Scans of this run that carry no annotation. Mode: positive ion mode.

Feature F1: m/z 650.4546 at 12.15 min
strong (>30%): 650.4556 647.4833 393.2502 392.2454 391.2487 390.2429 188.0532
medium (5-30%): 648.4854 621.4074 395.2511 394.2485 374.2364 373.2392 372.2352 362.2281 361.2274 360.2130 358.2184 276.1490 219.0941 181.0933 178.0610 173.0292 166.0716 159.1165 157.1010 134.0944 107.0819

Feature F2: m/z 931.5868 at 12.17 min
strong (>30%): 931.5956 593.2747
medium (5-30%): 886.5540 885.5497 801.5553 800.5490 799.5510 654.3002 653.2985 608.2551 607.2546 606.2429 595.2795 594.2803 567.2839 566.2725 566.2433 565.2457 521.2584 503.2438 134.1014
weak (<5%): 929.7073 929.6135 887.5505 655.3043 609.2539 567.2379 522.2621

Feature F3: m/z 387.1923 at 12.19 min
strong (>30%): 219.0951 188.0522 134.0953
medium (5-30%): 387.1924 385.3107 385.2359 384.7325 374.2307 374.1920 373.2201 372.2304 371.2331 364.2021 361.7107 357.7031 328.0316 288.1763 220.1001 190.0559 178.0685 171.1125 154.0672 152.0509 147.1121 145.0992 140.0546 137.0402 135.0969

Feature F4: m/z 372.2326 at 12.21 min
strong (>30%): 358.2360 357.7392 357.2331 356.2245 342.2235 341.2173 340.2084 339.1991 338.1841 323.2044 322.2043 295.1482 268.1211 266.0020 233.1319 193.0912 180.0865 178.0752 174.1358 171.1163 166.0667 166.0207 163.1350 156.0925 146.1143
medium (5-30%): 177.0629 151.0419 119.0833

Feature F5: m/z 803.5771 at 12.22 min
strong (>30%): 803.5844
medium (5-30%): 801.6641 801.6013 800.6459 800.3328 764.3391 646.3174 524.2526 519.3636 508.2798 507.3266 507.2718 434.2441 412.2279 389.2278 374.2488 372.2436 359.2244 270.1537 220.0915 219.0945 204.0794 199.0506 188.0515 146.1172 140.0616 136.0710 134.0939

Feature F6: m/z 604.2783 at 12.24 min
strong (>30%): 604.2765 585.7996 585.2973 408.2385 219.0951 188.0518 134.0964
medium (5-30%): 602.7763 602.5820 602.4338 602.2703 601.4319 586.7985 586.2952 584.7893 584.2874 545.3736 519.3639 476.2619 374.2444 373.2347 372.2289 225.0761 221.0913 189.0571 173.0302 143.0639 140.0561

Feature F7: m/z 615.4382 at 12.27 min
strong (>30%): 615.4415 390.2450 219.0944 134.0952
medium (5-30%): 613.7622 613.3452 612.7794 612.4233 595.2799 594.7827 594.2840 576.7911 559.2991 558.3099 503.3193 502.3147 391.2468 390.1855 388.2301 372.2358 358.2169 224.1125 220.0996 188.0516 156.0116 153.0616 152.0510 140.0547

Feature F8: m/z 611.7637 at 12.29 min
strong (>30%): 611.7692 595.2871 594.7825 594.2657 593.7789 592.7764 502.3105 390.1812 219.0950 188.0507 145.0995 143.0641 134.0959 112.0200
medium (5-30%): 609.4188 596.2775 595.7850 504.3131 503.3141 475.2395 373.2342 356.2071 276.1255 220.0986 204.1385 202.1256 140.0501 135.0993

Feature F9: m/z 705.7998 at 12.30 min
strong (>30%): 219.0949 188.0527 134.0968
medium (5-30%): 705.7976 703.4905 703.3405 702.5063 692.3647 691.3634 689.3636 687.8207 687.3115 686.8102 686.3055 673.3785 455.2929 441.0944 439.0996 419.3153 409.2511 391.3171 388.1715 373.2730 372.2272 263.0406 247.2043 189.0540 152.9851

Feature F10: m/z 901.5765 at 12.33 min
strong (>30%): 901.5847 623.2861 591.2581 563.2633
medium (5-30%): 899.5179 870.5718 869.5589 625.2915 624.2845 622.2819 593.2507 592.2650 590.2514 587.2834 586.7982 564.2714 560.2284 559.2420 532.2413 531.2368 219.1021 188.0493
weak (<5%): 899.6887 615.4250 605.2466 545.2448 516.2419 121.1003

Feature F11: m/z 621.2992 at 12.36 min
strong (>30%): 621.3061 188.0531
medium (5-30%): 619.4196 618.4496 617.3688 606.5969 532.6052 493.7886 434.2523 390.2424 379.2207 373.2347 372.2354 355.3410 354.3373 340.3537 338.3376 311.2974 253.0728 235.0579 219.0950 190.0484 189.0578 181.0516 173.0329 140.0553 134.0976 133.0993

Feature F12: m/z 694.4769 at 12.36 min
strong (>30%): 694.4835 188.0540
medium (5-30%): 692.5032 691.5825 691.5121 691.4556 569.3399 530.8442 460.4037 420.2102 412.2308 391.8572 390.2466 388.2318 382.2127 373.2373 359.2281 269.1739 259.2050 246.1339 219.0980 181.0867 178.0629 173.1321 163.0740 140.0529 134.0951 121.1024

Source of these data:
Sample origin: Cyanobacteria
MS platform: maXis
Preparation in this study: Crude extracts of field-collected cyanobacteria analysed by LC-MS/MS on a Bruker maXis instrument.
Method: maXis LC-MS/MS
Material: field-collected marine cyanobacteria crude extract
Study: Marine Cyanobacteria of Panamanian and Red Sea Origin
